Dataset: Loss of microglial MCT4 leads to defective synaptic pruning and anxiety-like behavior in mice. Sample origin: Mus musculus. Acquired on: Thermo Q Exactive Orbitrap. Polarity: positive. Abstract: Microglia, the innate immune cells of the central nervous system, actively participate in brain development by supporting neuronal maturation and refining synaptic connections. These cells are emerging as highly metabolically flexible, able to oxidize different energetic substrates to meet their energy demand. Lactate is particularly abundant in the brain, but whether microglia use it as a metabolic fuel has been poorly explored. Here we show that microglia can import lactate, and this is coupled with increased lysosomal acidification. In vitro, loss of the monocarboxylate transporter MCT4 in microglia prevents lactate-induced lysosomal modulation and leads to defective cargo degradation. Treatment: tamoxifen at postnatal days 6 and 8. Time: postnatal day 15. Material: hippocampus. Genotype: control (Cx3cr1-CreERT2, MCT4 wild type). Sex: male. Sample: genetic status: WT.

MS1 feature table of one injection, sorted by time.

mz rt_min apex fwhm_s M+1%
195.099 0.50 3.7e4 5 -
124.087 0.50 3.1e4 11 -
153.128 0.50 3.0e4 4 -
111.538 0.50 2.9e4 4 -
197.117 0.51 2.8e4 3 -
111.023 0.51 6.9e4 11 -
174.977 0.51 3.0e4 7 -
132.048 0.52 3.8e4 5 -
93.016 0.52 3.7e4 2 -
302.897 0.52 3.5e4 4 -
139.498 0.52 3.4e4 4 -
145.990 0.52 3.4e4 2 -
303.058 0.52 3.3e4 4 -
106.992 0.52 3.0e4 2 -
97.029 0.52 2.9e4 4 -
98.060 0.52 2.7e4 4 -
94.547 0.52 2.6e4 2 -
119.086 0.52 2.4e4 3 -
110.017 0.53 1.5e5 3 -
110.024 0.53 1.5e5 35 -
83.063 0.53 8.0e4 6 -
102.038 0.53 7.7e4 10 -
444.808 0.53 4.8e4 12 -
223.963 0.53 4.6e4 20 -
131.980 0.53 4.5e4 4 -
131.970 0.53 4.5e4 5 -
288.892 0.53 4.5e4 12 -
141.964 0.53 4.4e4 3 -
100.967 0.53 4.2e4 5 -
138.991 0.53 4.2e4 10 -
100.051 0.53 3.8e4 32 -
259.894 0.53 3.1e4 3 -
171.138 0.53 3.0e4 3 -
85.028 0.53 2.9e4 4 -
159.976 0.53 2.5e4 3 -
118.032 0.53 5.1e4 5 -
143.011 0.53 4.3e4 8 -
212.945 0.53 4.2e4 2 -
404.816 0.53 4.0e4 4 -
168.010 0.53 4.0e4 9 -
132.066 0.53 3.3e4 9 -
142.087 0.53 2.5e4 4 -
68.993 0.54 2.6e5 23 -
125.964 0.54 5.5e4 6 -
104.107 0.54 6.0e4 4 -
77.001 0.54 5.0e4 3 -
88.525 0.54 4.4e4 8 -
199.076 0.54 3.8e4 2 -
273.955 0.54 3.6e4 4 -
89.504 0.54 3.1e4 3 -
153.011 0.54 2.5e4 2 -
167.977 0.55 3.7e4 5 -
203.223 0.55 3.0e5 2 -
133.975 0.55 8.7e4 10 -
135.970 0.55 3.9e4 6 -
226.016 0.55 3.4e4 16 -
181.015 0.55 3.3e4 2 -
90.009 0.56 2.5e5 5 -
143.959 0.56 5.2e4 19 -
329.918 0.56 4.9e4 12 -
359.819 0.56 4.6e4 8 -
264.873 0.56 4.3e4 2 -
187.964 0.56 4.3e4 3 -
139.999 0.56 2.9e4 2 -
208.087 0.57 2.3e5 2 -
112.112 0.57 1.4e5 2 -
160.181 0.57 5.4e4 2 -
111.024 0.57 4.8e4 4 -
68.993 0.57 3.0e5 4 -
65.073 0.57 9.5e4 2 -
111.541 0.57 9.5e4 1 -
202.228 0.58 1.1e5 2 -
133.975 0.58 9.2e4 3 -
112.520 0.58 4.9e4 3 -
101.025 0.59 5.5e5 2 -
91.543 0.59 5.2e5 2 -
203.007 0.59 3.9e5 2 -
95.546 0.59 3.5e5 2 -
111.010 0.59 3.3e5 2 -
74.034 0.59 2.3e5 2 -
142.035 0.59 1.3e5 2 -
71.530 0.59 1.2e5 2 -
244.947 0.59 1.2e5 2 -
122.521 0.59 1.1e5 2 -
126.595 0.59 1.0e5 2 -
68.982 0.59 6.2e4 2 -
216.951 0.59 5.7e4 2 -
232.923 0.59 5.3e4 2 -
182.962 0.59 4.9e4 13 -
266.928 0.59 4.8e4 2 -
169.046 0.59 5.7e5 2 12
265.016 0.59 5.6e5 2 23
242.000 0.59 5.5e5 2 24
74.531 0.59 4.9e5 2 -
74.032 0.59 3.9e5 2 -
103.050 0.59 3.3e5 2 -
142.052 0.59 3.2e5 2 -
114.559 0.59 2.8e5 2 -
149.598 0.59 2.2e5 2 -
105.003 0.59 2.0e5 2 -
165.068 0.59 1.8e5 2 -
120.033 0.59 1.7e5 2 -
179.991 0.59 1.6e5 2 -
272.943 0.59 1.5e5 3 -
119.036 0.59 1.3e5 2 -
86.993 0.59 1.1e5 2 -
95.543 0.59 1.1e5 1 -
155.502 0.59 9.6e4 2 -
157.046 0.59 8.8e4 2 -
215.994 0.59 8.7e4 2 -
291.976 0.59 8.4e4 1 -
341.925 0.59 7.5e4 1 -
92.541 0.59 7.2e4 1 -
139.035 0.59 7.2e4 2 -
91.505 0.59 7.0e4 5 -
273.949 0.60 2.6e5 2 -
207.986 0.60 2.5e5 2 -
109.076 0.60 2.4e5 2 -
239.967 0.60 2.3e5 2 -
165.051 0.60 1.9e5 2 -
323.926 0.60 1.8e5 2 -
280.993 0.60 1.7e5 2 -
282.900 0.60 1.6e5 2 -
257.977 0.60 1.5e5 2 -
90.507 0.60 1.3e5 12 -
177.997 0.60 1.1e5 2 -
182.978 0.60 1.1e5 7 -
139.098 0.60 8.5e4 1 -
180.062 0.60 8.4e4 2 -
159.150 0.60 7.6e4 2 -
96.535 0.60 6.6e4 2 -
189.032 0.60 6.5e4 1 -
146.497 0.60 6.5e4 1 -
253.944 0.60 5.1e4 1 -
173.030 0.60 4.8e4 3 -
143.981 0.60 4.4e4 3 -
144.102 0.60 2.0e5 1 -
174.160 0.60 1.3e5 2 -
154.984 0.60 1.2e5 3 -
154.997 0.60 1.2e5 2 -
154.985 0.60 1.1e5 3 -
192.976 0.60 9.1e4 2 -
194.975 0.60 6.6e4 1 -
227.114 0.61 5.9e5 2 -
161.129 0.61 5.7e5 2 -
133.097 0.61 5.5e5 1 -
247.038 0.61 5.2e5 1 -
129.103 0.61 3.8e5 1 -
215.088 0.61 3.7e5 1 -
298.097 0.61 3.7e5 2 -
198.088 0.61 3.2e5 2 -
116.071 0.61 3.2e5 2 -
241.130 0.61 3.0e5 2 -
200.076 0.61 2.1e5 2 -
224.103 0.61 1.6e5 2 -
204.957 0.61 1.5e5 3 -
325.161 0.61 1.3e5 1 -
114.562 0.61 1.0e5 1 -
298.188 0.61 9.4e4 2 -
188.176 0.62 4.9e5 2 -
110.071 0.62 4.7e5 2 -
236.907 0.62 4.0e5 2 -
246.181 0.62 3.0e5 2 -
220.935 0.62 2.3e5 2 -
288.920 0.62 2.2e5 1 -
229.155 0.62 1.5e5 2 -
182.056 0.62 1.2e5 1 -
152.947 0.62 9.8e4 2 -
200.041 0.62 4.9e5 1 -
205.155 0.62 4.2e5 2 -
268.855 0.62 4.1e5 1 -
359.000 0.62 4.0e5 1 -
388.856 0.62 4.0e5 1 -
472.818 0.62 3.8e5 1 -
194.033 0.62 3.5e5 2 -
456.844 0.62 3.3e5 1 -
404.830 0.62 3.1e5 1 -
197.101 0.62 3.0e5 2 -
252.882 0.62 2.7e5 2 -
372.882 0.62 2.5e5 1 -
185.069 0.62 2.2e5 1 -
374.974 0.62 2.1e5 1 -
540.805 0.62 1.9e5 1 -
284.002 0.62 1.2e5 1 -
65.061 0.62 1.1e5 1 -
782.734 0.63 5.2e5 1 -
480.834 0.63 5.2e5 1 -
530.849 0.63 4.8e5 1 -
352.816 0.63 4.6e5 1 -
564.796 0.63 4.6e5 1 -
231.989 0.63 4.1e5 2 -
213.075 0.63 4.1e5 2 -
446.888 0.63 4.0e5 1 -
766.760 0.63 3.7e5 1 -
682.798 0.63 3.5e5 1 -
235.057 0.63 3.0e5 1 -
488.791 0.63 3.0e5 1 -
328.885 0.63 2.9e5 1 -
598.837 0.63 2.8e5 1 -
201.089 0.63 2.7e5 2 -
396.872 0.63 2.4e5 1 -
548.822 0.63 2.4e5 1 -
420.804 0.63 2.2e5 1 -
251.031 0.63 2.2e5 1 -
556.779 0.63 1.9e5 1 -
504.765 0.63 1.7e5 1 -
367.964 0.63 1.7e5 1 -
624.767 0.63 1.6e5 1 -
284.137 0.63 1.4e5 2 -
176.936 0.63 1.3e5 1 -
354.814 0.63 1.3e5 1 -
299.976 0.63 1.3e5 1 -
640.741 0.63 1.3e5 1 -
338.841 0.63 1.2e5 1 -
648.757 0.63 4.8e5 1 -
265.112 0.63 3.4e5 1 -
108.949 0.63 2.2e5 1 -
254.019 0.64 2.5e5 1 -
120.966 0.64 2.5e5 1 -
181.980 0.64 1.7e5 1 -
72.068 0.64 1.2e5 1 -
105.104 0.65 5.5e5 1 -
473.945 0.65 5.3e5 1 -
152.032 0.65 5.1e5 3 -
420.015 0.65 4.9e5 2 -
399.145 0.65 4.5e5 1 -
457.971 0.65 4.4e5 1 -
207.998 0.65 4.3e5 3 -
544.102 0.65 3.6e5 2 -
326.948 0.65 3.2e5 2 -
304.997 0.65 3.1e5 2 -
180.506 0.65 3.0e5 1 -
435.062 0.65 3.0e5 1 -
481.094 0.65 2.9e5 1 -
261.031 0.65 1.7e5 1 -
223.075 0.65 5.7e5 3 -
430.012 0.65 5.5e5 2 -
85.048 0.65 5.4e5 2 -
376.051 0.65 5.2e5 2 -
561.004 0.65 5.1e5 1 -
127.022 0.65 4.9e5 3 -
294.129 0.65 4.8e5 2 -
541.018 0.65 4.7e5 1 -
347.044 0.65 4.4e5 2 -
216.063 0.65 4.1e5 3 -
419.088 0.65 3.9e5 2 -
68.050 0.65 3.9e5 1 -
555.026 0.65 3.8e5 2 -
554.985 0.65 2.6e5 2 -
288.984 0.65 2.1e5 3 -
112.896 0.65 1.4e5 3 -
420.072 0.66 5.6e5 2 -
261.994 0.66 4.8e5 3 -
539.109 0.66 4.4e5 2 -
131.034 0.66 4.1e5 2 -
416.004 0.66 4.0e5 2 -
501.065 0.66 4.0e5 2 -
309.088 0.66 3.3e5 2 -
253.032 0.66 3.3e5 3 -
545.030 0.66 3.2e5 1 -
561.060 0.66 3.2e5 2 -
642.085 0.66 3.1e5 2 -
360.005 0.66 2.6e5 3 -
82.065 0.66 2.3e5 2 -
447.067 0.66 1.8e5 3 -
489.114 0.66 1.6e5 2 -
539.052 0.66 5.7e5 2 -
276.119 0.66 5.3e5 2 -
157.061 0.66 5.1e5 2 -
279.048 0.66 4.6e5 2 -
325.093 0.66 4.1e5 2 -
112.007 0.66 3.9e5 2 -
125.000 0.66 3.0e5 3 -
330.010 0.66 2.4e5 2 -
427.095 0.66 1.7e5 2 -
247.985 0.66 1.3e5 2 -
449.074 0.67 5.0e5 2 -
246.022 0.67 4.6e5 3 -
295.057 0.67 4.5e5 2 -
278.146 0.67 3.8e5 1 -
127.019 0.67 3.6e5 2 -
452.009 0.67 3.5e5 2 -
121.012 0.67 3.0e5 3 -
362.015 0.67 2.7e5 1 -
201.019 0.67 2.7e5 3 -
408.090 0.67 2.6e5 2 -
236.972 0.67 2.5e5 3 -
277.140 0.67 2.4e5 3 -
533.074 0.67 2.2e5 2 -
312.979 0.67 1.9e5 2 -
274.092 0.67 5.6e5 3 -
326.995 0.67 4.8e5 2 -
115.050 0.67 4.7e5 2 -
158.962 0.67 4.7e5 3 -
283.046 0.67 4.0e5 3 -
159.026 0.67 3.3e5 3 -
167.049 0.67 3.2e5 3 -
143.049 0.67 2.9e5 3 -
123.515 0.67 2.8e5 3 -
192.024 0.67 2.6e5 3 -
326.011 0.67 2.2e5 3 -
235.093 0.67 1.9e5 2 -
110.522 0.68 5.3e5 3 -
332.562 0.68 4.0e5 1 -
189.124 0.68 3.6e5 2 -
298.993 0.68 2.3e5 3 -
320.961 0.68 1.8e5 3 -
402.933 0.68 1.5e5 2 -
386.026 0.68 4.7e5 1 -
132.520 0.68 3.6e5 3 -
256.944 0.68 1.6e5 2 -
325.043 0.69 5.8e5 6 -
347.025 0.69 2.9e5 4 -
151.938 0.69 2.3e5 3 -
242.087 0.69 4.9e5 2 -
174.088 0.69 3.5e5 2 -
231.098 0.69 3.5e5 1 -
97.028 0.69 3.0e5 3 -
187.108 0.69 2.9e5 1 -
173.092 0.69 2.6e5 2 -
223.964 0.69 1.1e5 8 -
231.170 0.70 5.8e5 1 -
104.053 0.70 5.8e5 1 -
449.110 0.70 5.7e5 1 -
157.010 0.70 5.6e5 3 -
387.011 0.70 5.5e5 2 -
406.007 0.70 5.3e5 1 -
282.120 0.70 5.3e5 1 -
233.113 0.70 5.1e5 1 -
76.021 0.70 5.1e5 1 -
305.098 0.70 5.1e5 1 -
245.161 0.70 5.1e5 1 -
245.077 0.70 4.8e5 2 -
175.002 0.70 4.8e5 1 -
307.083 0.70 4.2e5 2 -
196.013 0.70 4.1e5 1 -
177.523 0.70 4.0e5 3 -
400.158 0.70 4.0e5 1 -
487.025 0.70 4.0e5 2 -
148.097 0.70 4.0e5 2 -
256.103 0.70 3.9e5 2 -
265.085 0.70 3.8e5 1 -
490.073 0.70 3.7e5 2 -
224.128 0.70 3.4e5 2 -
278.125 0.70 3.4e5 1 -
189.040 0.70 3.2e5 3 -
524.103 0.70 3.1e5 1 -
144.102 0.70 2.8e5 2 -
162.022 0.70 2.7e5 2 -
261.145 0.70 2.6e5 1 -
124.053 0.70 2.5e5 1 -
119.036 0.70 2.5e5 2 -
189.087 0.70 2.3e5 2 -
224.077 0.70 2.0e5 3 -
352.055 0.70 2.0e5 3 -
219.134 0.70 2.0e5 1 -
389.050 0.70 1.9e5 4 -
323.052 0.70 1.9e5 1 -
290.135 0.70 1.8e5 1 -
397.987 0.70 1.7e5 2 -
578.022 0.70 1.5e5 3 -
157.014 0.70 1.3e5 1 -
215.139 0.70 1.2e5 1 -
195.521 0.71 3.9e5 2 -
260.992 0.71 3.6e5 3 -
362.010 0.71 3.4e5 3 -
354.989 0.71 3.0e5 2 -
208.133 0.71 3.0e5 1 -
459.987 0.71 3.0e5 2 -
277.032 0.71 2.8e5 2 -
390.034 0.71 2.2e5 2 -
521.086 0.71 2.2e5 1 -
166.015 0.71 2.2e5 2 -
373.086 0.71 2.0e5 3 -
369.962 0.71 1.8e5 3 -
236.030 0.71 1.8e5 2 -
221.004 0.71 1.7e5 4 -
368.978 0.71 1.6e5 5 -
148.043 0.71 1.4e5 2 -
370.994 0.71 1.4e5 3 -
107.070 0.71 1.1e5 22 -
377.028 0.71 1.1e5 2 -
236.977 0.71 1.3e5 2 -
103.050 0.71 1.3e5 24 -
265.951 0.72 4.0e5 3 -
235.993 0.72 2.8e5 3 -
261.037 0.72 2.4e5 6 -
163.956 0.72 2.2e5 3 -
113.000 0.72 2.1e5 4 -
229.907 0.72 2.0e5 4 -
237.956 0.72 1.6e5 4 -
204.996 0.72 1.2e5 3 -
283.263 0.72 1.1e5 67 -
91.028 0.72 3.8e5 2 -
283.019 0.72 3.6e5 5 -
306.978 0.72 2.4e5 2 -
284.134 0.72 2.3e5 3 -
153.066 0.72 2.2e5 3 -
225.016 0.72 2.2e5 6 -
90.008 0.72 2.0e5 3 -
